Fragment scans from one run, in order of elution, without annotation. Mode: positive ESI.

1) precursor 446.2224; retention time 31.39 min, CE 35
135.0910 100
231.1295 6
266.8622 8
283.1939 17
296.7750 37
327.1173 7
386.3248 10
387.0903 7
399.2460 8
401.2951 6
420.0858 17
427.2066 58
428.3067 27
437.4491 13

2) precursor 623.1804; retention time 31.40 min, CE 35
375.3117 48
393.4433 54
419.1230 97
429.2209 73
475.2544 51
489.1660 38
532.4568 36
534.9947 49
550.3320 46
579.5158 41
585.7018 70
587.1498 69
604.7888 100
605.6064 77

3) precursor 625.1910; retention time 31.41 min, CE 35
211.0526 8
212.9990 2
300.3720 7
301.1400 99
427.2764 3
462.4421 6
463.2291 100
492.3535 2
493.2626 3
505.2707 2
571.6010 4
581.3849 4
606.4150 3
607.2731 8

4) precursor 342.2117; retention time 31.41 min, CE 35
116.9859 9
135.0700 100
162.8244 19
180.1151 12
282.3141 3
296.7841 3
300.9553 4
306.3708 5
307.2075 10
323.1830 4
324.3419 63
327.2095 4
330.1453 3
333.3794 11

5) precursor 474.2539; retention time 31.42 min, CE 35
135.0821 100
207.9654 28
295.1675 30
367.2185 50
368.1107 40
384.9268 32
402.1848 52
407.0395 52
425.8947 33
430.3462 60
431.0345 81
455.0741 58
456.3333 62
465.0082 54

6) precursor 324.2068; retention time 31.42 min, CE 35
212.1400 3
268.2123 100

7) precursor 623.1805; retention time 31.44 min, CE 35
403.0853 24
419.3304 100
475.1299 29
491.4431 37
519.9048 43
538.9335 24
547.6807 26
551.4387 35
569.0706 27
587.0861 61
595.1765 45
604.3226 56
605.3011 92
614.0482 30

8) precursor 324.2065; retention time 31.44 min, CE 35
212.0519 3
268.1653 100

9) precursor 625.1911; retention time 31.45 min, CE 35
211.1486 8
282.8812 1
300.0023 3
301.0648 82
420.4639 1
427.1724 3
463.1467 100
514.4128 1
563.1324 1
581.1438 7
581.9444 1
588.7144 1
606.3658 5
607.3588 6

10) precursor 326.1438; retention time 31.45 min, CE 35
144.9528 1
212.2138 2
231.1119 4
248.9138 100
266.0308 3
268.2320 18
269.2020 72
270.1728 9
281.2460 1
298.3118 2
306.8588 1
308.1791 10
308.9561 43
320.0536 10

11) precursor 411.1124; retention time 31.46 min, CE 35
123.0837 1
177.0933 5
185.0862 1
186.9775 1
213.0929 4
245.0300 2
263.1499 16
280.0933 7
281.1069 100
335.1017 1
367.3130 2
375.2588 2
392.7622 4
393.3945 6

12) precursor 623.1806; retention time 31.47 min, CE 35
419.3547 51
425.1954 37
429.0433 61
431.4187 27
535.2283 70
551.3207 94
563.4332 34
566.2033 27
572.7594 25
587.2720 51
591.2480 43
604.4411 60
605.4391 100
613.7184 36

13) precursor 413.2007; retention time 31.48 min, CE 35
179.1081 6
215.0759 4
233.0948 6
250.9089 18
263.1803 5
265.1242 14
280.9546 33
282.2031 30
283.1348 100
301.0127 5
367.1582 7
377.1973 10
395.1869 46
404.3556 9

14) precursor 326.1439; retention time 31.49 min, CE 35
144.8989 1
212.0601 1
230.9981 4
233.0836 2
249.0561 100
266.1279 3
268.1912 21
269.1949 82
270.2715 9
298.3060 2
308.2448 8
308.9216 52
310.6867 1
319.9152 13

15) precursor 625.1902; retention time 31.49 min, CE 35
211.1293 7
213.0745 2
301.0477 100
305.0809 2
427.1009 1
463.1893 92
467.1853 1
475.2767 1
493.1597 4
529.2715 1
581.2609 4
606.6193 8
607.5037 8
616.0267 3

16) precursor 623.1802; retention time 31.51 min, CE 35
411.2061 24
419.3244 31
425.0800 22
428.9329 72
505.3168 24
516.3416 34
522.8904 40
535.4725 24
551.9171 60
568.0941 20
586.5835 27
591.4108 22
600.1923 37
604.9365 100

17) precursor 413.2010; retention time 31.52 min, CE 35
179.0240 5
215.2265 6
250.1716 5
251.1110 9
263.1427 4
264.2970 7
265.1423 12
280.9791 36
282.0647 33
283.0677 100
367.0438 4
377.1754 6
394.3725 5
395.2024 31

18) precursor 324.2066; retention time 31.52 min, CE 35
212.1344 3
268.1637 100

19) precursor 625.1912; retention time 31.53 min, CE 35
211.0856 8
301.1924 79
333.0457 2
393.2339 2
445.2012 3
463.1779 100
479.5325 1
493.1367 8
507.3881 1
579.4683 2
581.4409 7
589.2734 2
607.2914 16
616.0231 2

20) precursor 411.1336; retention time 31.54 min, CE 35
177.0393 6
186.9493 2
212.9964 3
245.0996 1
262.9670 15
281.0176 100
335.1680 1
367.2119 1
375.1804 2
393.2164 3

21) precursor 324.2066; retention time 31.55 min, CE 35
212.1375 3
268.1537 100

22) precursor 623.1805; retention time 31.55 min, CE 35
419.4952 36
429.1192 33
447.2678 22
455.2993 24
461.1974 38
563.3660 28
576.4000 28
584.4241 22
601.2958 22
604.4304 100
605.2134 91
610.2800 37
611.5566 35
613.6718 70

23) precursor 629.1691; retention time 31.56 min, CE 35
279.1335 8
466.2422 18
467.2811 13
491.1460 11
496.9492 13
551.9297 11
567.5035 10
575.3130 11
590.3368 8
593.3296 72
598.7364 17
610.6840 17
611.3452 100
620.3080 13

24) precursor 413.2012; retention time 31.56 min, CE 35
179.0399 3
215.1974 6
251.2545 3
264.1778 4
265.0871 20
281.1746 26
282.1127 30
283.1127 100
301.2892 3
367.1303 4
377.2034 3
394.4350 5
395.3318 27
404.4281 5

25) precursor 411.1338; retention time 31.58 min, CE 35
177.0121 5
186.9362 1
213.1128 2
245.1261 1
263.0155 13
281.0716 100
334.9978 1
375.1859 2
392.3794 1
393.1661 3

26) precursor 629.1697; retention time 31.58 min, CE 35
304.1031 7
465.1757 8
466.1005 12
491.2050 10
497.2802 7
499.3168 6
508.8958 7
531.4164 7
561.6571 8
568.4395 13
575.2462 20
593.0955 80
611.1164 100
612.3645 15

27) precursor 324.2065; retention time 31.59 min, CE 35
212.0973 4
268.1515 100

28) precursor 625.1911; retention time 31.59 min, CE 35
211.0978 9
213.1348 2
282.8571 2
300.0506 3
301.1741 95
422.4940 2
463.3302 100
493.2955 6
578.7792 2
581.3215 8
589.4136 4
606.4137 4
607.2661 9
615.7488 2

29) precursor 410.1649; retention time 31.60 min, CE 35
122.9490 28
167.0989 6
195.1487 7
213.0484 60
231.1090 8
259.0760 7
262.0904 10
263.0728 8
280.0687 100
281.1563 41
294.9071 9
375.2126 15
391.2595 15
392.2190 10

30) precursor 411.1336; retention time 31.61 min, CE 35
122.9838 2
177.0637 6
187.0834 1
212.9892 5
245.1180 2
263.0685 15
280.0756 7
281.0818 100
335.2053 1
375.1221 2
393.2491 4

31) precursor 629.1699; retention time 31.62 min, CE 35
449.3828 7
466.0073 16
467.1874 11
491.1626 12
505.3901 8
526.1851 7
575.2527 8
593.3180 53
607.8134 7
610.7101 27
611.3522 100
612.8463 8
617.2186 8
620.2852 12

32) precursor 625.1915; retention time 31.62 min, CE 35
211.0608 8
282.7445 2
301.1146 89
311.2283 1
405.2161 1
409.1158 1
463.1332 100
492.3580 1
493.3921 2
509.3344 1
548.4636 1
581.6041 2
589.2610 2
607.2053 10

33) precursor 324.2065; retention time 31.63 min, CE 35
212.1016 3
268.1848 100

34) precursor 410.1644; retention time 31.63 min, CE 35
122.9807 33
166.9961 11
185.0653 9
202.9711 10
213.0163 81
259.2015 9
262.0291 16
263.1919 12
280.0536 100
281.1365 60
374.3047 10
375.1252 37
391.2387 19
392.3111 18

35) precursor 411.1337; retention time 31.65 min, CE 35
122.9968 1
177.0117 6
187.0440 1
212.9939 3
245.1267 2
263.0369 18
280.1125 5
281.0996 100
335.2050 2
364.9101 1
375.0800 2
392.4190 2
393.2277 5

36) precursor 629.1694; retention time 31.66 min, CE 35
303.1563 6
466.3599 9
467.3984 8
491.2735 9
508.5063 6
538.7775 7
547.8801 8
563.2485 8
567.4594 7
570.6401 6
574.8287 8
593.2996 72
610.5674 19
611.3868 100

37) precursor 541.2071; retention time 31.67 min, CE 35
239.2068 3
257.1105 73
275.0912 99
281.2138 3
293.1862 19
311.0305 2
364.7912 2
375.2042 2
392.6549 2
487.3686 2
492.9727 2
497.5459 3
505.2269 7
523.2198 100

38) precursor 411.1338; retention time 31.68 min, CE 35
177.0755 5
186.9909 1
203.0335 1
212.9591 2
245.1013 2
263.0711 15
281.0341 100
335.2057 1
365.1272 2
375.0575 2
393.0909 7

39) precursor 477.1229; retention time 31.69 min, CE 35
193.0848 16
211.0568 12
229.0861 100
247.1446 4
307.2192 24
314.9841 12
345.1567 7
361.2840 14
419.2818 6
431.2267 11
441.0465 4
459.0797 71
465.2780 7
468.3421 4

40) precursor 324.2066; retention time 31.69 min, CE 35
212.1529 3
268.1682 100

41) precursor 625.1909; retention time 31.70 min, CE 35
211.0465 6
301.1646 80
333.1746 1
427.2939 2
444.9785 1
463.1915 100
493.4653 2
553.5062 2
564.0443 2
581.3846 4
589.1238 3
606.7634 6
607.3857 6
611.5893 2

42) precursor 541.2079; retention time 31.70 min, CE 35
257.1105 62
275.0229 90
280.9991 3
293.1009 20
311.1855 2
365.0808 2
377.1495 2
378.3321 2
379.2241 4
495.2852 4
505.1552 4
505.7826 2
507.6163 2
523.1516 100

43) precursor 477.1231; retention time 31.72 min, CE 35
182.9596 5
192.9720 21
211.0162 13
215.0441 14
229.0457 100
233.1722 9
307.2535 8
313.1920 6
315.1367 5
361.2350 7
431.4186 5
440.2782 6
441.2314 6
459.2139 76

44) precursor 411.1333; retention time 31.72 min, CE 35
177.0920 6
185.0507 1
187.1168 1
203.0385 1
213.0472 1
244.9729 3
262.9950 16
280.0483 5
281.1194 100
321.1082 1
335.1361 1
375.1448 2
392.6544 3
393.2669 4

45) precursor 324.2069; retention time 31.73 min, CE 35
212.1118 3
268.1604 100

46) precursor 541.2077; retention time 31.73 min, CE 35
166.8604 2
239.1306 4
257.1698 61
275.0823 100
281.0682 3
293.1755 17
365.1981 3
409.3719 2
465.3488 2
471.1779 2
505.1599 8
523.1483 89
525.9608 4
532.0092 2

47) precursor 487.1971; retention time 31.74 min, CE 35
205.1345 2
233.2035 2
247.1148 2
251.0732 13
265.0167 7
283.1308 18
339.2716 6
380.3063 3
381.3329 59
382.4055 2
398.4206 18
399.1480 100
400.1700 2
469.2057 5

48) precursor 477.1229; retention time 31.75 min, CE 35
193.1143 13
211.0475 9
215.0993 20
229.0442 100
233.1935 5
247.1854 7
307.2118 21
314.9638 7
329.3068 4
361.1946 12
440.7438 8
457.9784 9
459.1787 86
465.0559 8

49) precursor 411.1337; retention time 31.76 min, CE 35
177.0233 5
185.1289 1
187.0685 1
244.9386 2
262.9763 14
280.2691 8
281.0938 100
335.1675 1
393.2130 5

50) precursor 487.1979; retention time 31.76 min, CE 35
233.2184 1
251.2173 9
265.1801 2
283.1877 7
339.0601 4
381.2087 52
382.2861 1
399.0484 100
400.1271 2
468.3152 2
469.3592 3
477.3770 1

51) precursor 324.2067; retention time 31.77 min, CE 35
212.1389 3
268.1557 100

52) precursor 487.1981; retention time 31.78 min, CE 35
251.0724 15
265.1235 2
283.1053 5
338.4120 1
339.2455 6
380.3966 6
381.2868 64
382.3409 1
399.1773 100
400.2451 2
469.2343 3

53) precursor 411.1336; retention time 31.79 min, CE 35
177.0571 6
186.9456 2
244.9566 2
263.0310 15
281.0135 100
335.1155 2
393.2141 3

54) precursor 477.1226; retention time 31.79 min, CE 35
193.1917 18
215.0776 18
229.1256 100
263.1216 8
307.2316 13
313.2658 8
329.1743 14
345.2565 8
361.2605 10
419.2011 6
433.0959 7
441.1618 7
459.2076 66
465.2075 19

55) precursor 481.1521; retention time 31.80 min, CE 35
300.9993 1
333.1908 100
350.0226 3
351.1978 29
435.1466 2
437.3186 1
462.4299 4
463.2982 20

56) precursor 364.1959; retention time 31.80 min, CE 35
121.0338 14
130.9537 14
139.0571 28
167.0555 100
185.0770 88
201.0648 14
311.1517 7
318.1134 7
328.2177 8
329.1031 7
345.3004 23
346.2356 28
347.1859 25
354.9225 8

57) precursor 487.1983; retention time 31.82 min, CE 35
233.2314 1
251.1217 10
283.2114 2
339.1420 4
381.2869 47
382.3130 1
398.0866 10
399.1410 100
400.3079 2
469.3457 2

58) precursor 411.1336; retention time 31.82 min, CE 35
177.1007 6
185.0527 1
187.0419 1
203.0438 1
245.0341 2
263.0548 16
280.0634 6
281.1082 100
335.2743 1
393.1912 4

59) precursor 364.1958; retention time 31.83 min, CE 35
120.9991 16
131.1689 10
139.1695 20
149.0475 8
167.0832 100
185.0999 65
201.1458 13
287.2535 9
310.9715 7
319.2869 6
328.1694 7
345.3069 7
346.2321 20
347.2024 13

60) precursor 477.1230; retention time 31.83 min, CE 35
215.0739 18
229.1288 100
247.1485 15
307.2843 36
313.1572 19
315.2967 15
327.9748 13
329.1766 49
361.2579 24
433.1617 13
440.9842 18
458.7916 38
459.4144 65
464.9106 18

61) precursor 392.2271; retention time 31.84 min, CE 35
121.1193 5
131.0020 3
139.1135 10
148.9783 17
149.9933 4
167.0722 42
185.0860 10
230.0322 3
305.2915 3
306.3718 5
347.2044 19
348.1936 100
374.1329 15
383.0688 10

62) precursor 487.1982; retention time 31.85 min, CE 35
233.1606 1
251.2768 10
339.2686 5
381.2182 63
398.3510 18
399.1699 100
400.2800 2
469.2134 1

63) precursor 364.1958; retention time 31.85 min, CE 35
121.1363 15
131.0511 9
139.1461 19
167.0706 100
185.0111 80
201.0772 7
287.1244 6
311.0145 6
328.1183 8
329.0914 6
337.3194 5
345.1412 13
346.2367 20
347.0921 21

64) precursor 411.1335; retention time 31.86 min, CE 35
176.9935 6
187.0748 2
244.9653 2
263.0006 12
281.0536 100
393.2473 3

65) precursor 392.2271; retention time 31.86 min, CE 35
121.0396 6
131.0227 4
139.0263 13
148.9859 21
166.9975 55
185.0198 9
230.0385 5
305.1708 5
306.2265 7
337.2482 5
347.1705 32
348.1893 100
356.1919 5
374.1875 12

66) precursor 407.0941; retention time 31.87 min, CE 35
321.1232 2
361.1367 1
363.1337 100
389.2057 4

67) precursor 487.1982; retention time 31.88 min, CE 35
233.0258 1
250.1600 1
251.2063 14
269.1660 1
339.1632 6
381.2768 69
382.2004 2
399.2104 100
400.3157 2
469.2406 2

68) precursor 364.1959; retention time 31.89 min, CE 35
120.9843 16
131.1002 7
139.0730 24
149.1163 6
166.9924 100
185.1548 62
201.1432 6
287.1816 5
311.1582 8
327.1170 5
345.1141 12
346.0750 14
347.0866 13
355.3120 5

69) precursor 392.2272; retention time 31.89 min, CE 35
121.0049 4
130.9884 4
139.0910 7
143.0631 5
149.0268 13
167.0386 25
184.9869 5
279.0045 5
305.1820 10
337.2435 4
347.1956 100
348.2342 49
373.2710 4
374.2023 4

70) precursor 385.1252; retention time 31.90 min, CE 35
159.0308 7
205.1024 11
206.1360 7
222.9912 31
271.1248 8
295.0034 18
336.7976 10
339.0636 12
340.1340 7
341.1197 50
349.0255 11
366.4359 33
367.2118 100
369.6973 10

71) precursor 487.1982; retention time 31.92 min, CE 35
233.1327 1
251.1343 10
339.2701 4
381.2935 49
399.0752 100
400.2449 2
469.3401 1

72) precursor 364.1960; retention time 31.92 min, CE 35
121.0061 15
131.1244 5
139.0372 23
149.0262 5
167.0094 100
185.0350 77
201.0665 9
230.8710 4
287.0300 5
329.1466 5
345.1377 14
346.2577 19
347.2249 13
355.3429 4

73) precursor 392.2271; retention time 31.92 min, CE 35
121.0625 8
125.0154 4
139.0649 10
149.0337 23
167.0634 49
184.9692 9
279.0038 6
305.2025 9
306.2643 4
337.1352 7
347.2063 100
348.2177 58
374.2296 10
383.3029 5

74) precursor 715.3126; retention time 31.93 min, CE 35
313.3229 9
369.3401 100
407.1434 7
492.4679 8
505.1747 11
560.5225 9
573.4881 13
585.3510 7
619.3068 9
649.4221 11
668.0028 38
669.2592 8
671.0084 16
697.0791 92

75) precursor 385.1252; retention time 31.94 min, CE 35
167.0659 10
205.0394 10
223.0756 29
259.0457 11
265.1231 11
289.1495 13
295.0334 19
295.9124 15
323.2841 10
339.1492 20
341.2305 27
367.3310 100
370.2750 10
376.1487 16

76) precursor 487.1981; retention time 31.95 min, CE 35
233.1899 2
251.0710 13
339.2076 5
380.4140 5
381.2764 57
398.3764 16
399.1632 100
400.3090 2
469.2348 1

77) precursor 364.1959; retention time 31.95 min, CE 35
121.0490 17
139.0334 23
149.1356 5
167.1006 100
185.0188 80
201.0708 6
287.1187 6
311.2059 8
328.2807 4
329.2488 5
345.1918 15
346.2131 14
347.1192 12
355.0266 5

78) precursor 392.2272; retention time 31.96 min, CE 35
121.0603 15
139.1104 26
148.9629 26
166.9793 100
185.1197 10
279.0821 7
305.2625 5
311.2881 7
337.2241 6
347.2435 64
348.2986 99
373.6544 6
374.2583 19
383.3820 8

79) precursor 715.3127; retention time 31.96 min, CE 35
369.2310 100
427.1207 7
472.3391 7
485.2482 7
489.3818 9
540.8966 13
591.6036 8
601.6791 7
663.9002 14
680.1454 9
696.3928 32
697.1345 17
700.1732 11
703.8170 9

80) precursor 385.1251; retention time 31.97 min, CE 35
175.1186 5
187.0813 8
205.2058 11
223.0152 17
258.9642 5
271.1733 7
294.9098 18
327.1943 5
339.0005 8
341.2528 15
348.9751 11
366.3523 11
367.2431 100
376.1150 5

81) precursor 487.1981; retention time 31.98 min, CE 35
251.0910 11
339.0516 6
381.1784 61
398.2512 14
399.1310 100
400.2098 2
469.2817 1

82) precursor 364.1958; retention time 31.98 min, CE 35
120.9835 16
127.1353 3
139.0527 22
148.9778 6
167.1153 100
185.0469 72
201.1013 4
287.2256 4
311.0823 5
328.2333 4
329.1902 7
345.2712 9
346.1110 9
347.0917 18

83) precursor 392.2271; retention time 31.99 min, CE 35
121.0591 9
139.0806 14
143.1186 4
149.0094 25
166.9903 64
185.1063 8
230.2144 4
278.9512 5
305.2080 4
347.1486 100
348.2625 42
373.0038 3
374.2427 6
383.3103 3

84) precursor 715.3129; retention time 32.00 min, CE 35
369.3231 100
473.7071 3
528.8474 7
553.2188 7
565.8654 3
585.0253 3
598.5472 4
607.0490 5
648.4008 3
666.4434 7
678.6081 3
680.0197 12
687.2272 5
697.4034 4

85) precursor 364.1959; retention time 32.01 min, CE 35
120.9925 19
139.0406 20
149.0699 6
167.0204 100
184.9601 76
201.0733 5
287.2177 5
293.1108 4
311.1306 8
329.1190 4
345.1548 12
346.1420 7
347.0361 14
355.2274 3

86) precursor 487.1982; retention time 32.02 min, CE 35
251.1005 11
339.2539 4
380.2527 3
381.2738 49
399.0327 100
400.0428 2
469.2567 1

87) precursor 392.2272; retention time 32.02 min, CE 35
121.0711 16
130.8937 3
139.0767 21
143.1104 3
149.0466 25
150.0837 4
167.0971 100
184.9893 12
278.8763 5
329.3641 3
347.1887 58
348.2143 48
373.2757 5
374.3502 8

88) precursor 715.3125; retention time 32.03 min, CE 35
355.0772 3
369.2851 100
489.0392 6
507.3568 3
513.3475 4
546.6690 4
552.5369 3
579.5156 3
585.4064 5
629.4620 3
651.1103 7
696.4846 6
697.3941 11
698.7137 9

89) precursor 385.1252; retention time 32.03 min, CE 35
184.8842 10
203.0930 7
223.0994 39
258.9609 14
265.0866 9
288.9431 6
331.2365 13
337.2104 12
339.0060 12
341.3393 7
349.2309 21
366.2932 26
367.2642 100
378.2047 9

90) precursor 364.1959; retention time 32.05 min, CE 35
120.9936 21
139.0895 31
149.1093 6
166.9898 100
180.1128 3
185.0083 87
201.1453 3
287.2652 4
311.2257 8
328.1335 3
329.2393 4
345.1012 8
346.1479 7
347.0106 17

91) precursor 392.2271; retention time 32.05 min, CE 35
121.0543 14
124.9021 3
139.0913 19
149.0529 26
150.0708 4
167.0429 100
185.1455 9
279.0899 3
305.2509 4
311.2043 3
347.1684 82
348.2666 40
373.4055 5
374.2754 6

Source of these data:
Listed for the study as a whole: Petroselinum crispum, blank sample
MS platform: LTQ-FT (Thermo Fisher Scientific)
Sample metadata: tissue: shoot; cultivar: Paramount; treatment: cultivation shelf grown, 15N labeled; organism: Petroselinum crispum
Dataset: LC-MS analysis of parsley
Accession: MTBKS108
